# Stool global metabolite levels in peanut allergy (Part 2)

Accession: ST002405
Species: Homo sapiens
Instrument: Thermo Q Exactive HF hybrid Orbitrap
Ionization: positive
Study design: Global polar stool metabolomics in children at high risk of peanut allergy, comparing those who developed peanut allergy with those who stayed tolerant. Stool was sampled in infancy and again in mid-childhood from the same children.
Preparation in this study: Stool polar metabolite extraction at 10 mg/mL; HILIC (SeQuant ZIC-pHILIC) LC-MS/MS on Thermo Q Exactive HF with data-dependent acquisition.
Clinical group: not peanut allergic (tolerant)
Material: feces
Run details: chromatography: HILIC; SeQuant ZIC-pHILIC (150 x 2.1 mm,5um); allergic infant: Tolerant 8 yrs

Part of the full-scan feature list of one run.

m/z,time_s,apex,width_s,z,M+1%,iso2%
168.077,301,2.6e5,20,-,-,-
454.190,301,2.3e5,49,-,-,-
148.097,301,2.3e5,23,-,-,-
184.097,301,2.1e5,31,-,-,-
180.066,301,2.1e5,22,-,-,-
231.160,301,1.5e5,17,-,-,-
215.139,303,5.6e5,28,-,-,-
211.108,303,2.4e5,18,-,-,-
213.124,304,1.7e5,20,-,-,-
216.103,307,3.1e5,25,-,-,-
118.087,307,2.4e5,14,-,-,-
201.096,307,1.5e5,14,-,-,-
212.103,307,1.4e5,58,-,-,-
180.066,308,2.1e5,31,-,-,-
454.194,308,1.7e5,22,-,-,-
199.108,309,6.5e5,40,-,-,-
183.077,309,3.7e5,39,-,-,-
246.170,309,3.1e5,44,-,-,-
217.119,309,3.0e5,13,-,-,-
202.108,309,2.7e5,18,-,-,-
214.108,309,2.5e5,18,-,-,-
226.108,309,2.4e5,18,-,-,-
282.132,309,2.1e5,38,-,-,-
281.148,309,2.1e5,68,-,-,-
222.075,309,2.0e5,37,-,-,-
227.102,309,1.8e5,39,-,-,-
377.190,309,1.8e5,62,-,-,-
238.129,309,1.7e5,25,-,-,-
177.055,309,1.4e5,13,-,-,-
181.061,311,8.0e5,26,-,-,-
227.150,311,6.6e5,22,-,-,-
203.184,311,6.1e5,29,-,-,-
306.241,311,5.9e5,26,1,22,-
211.133,311,3.6e5,25,-,-,-
304.301,311,2.6e5,55,-,-,-
125.071,311,2.5e5,13,-,-,-
155.082,311,2.3e5,9,-,-,-
272.123,311,2.3e5,25,-,-,-
222.077,311,2.2e5,15,-,-,-
218.103,311,2.1e5,10,-,-,-
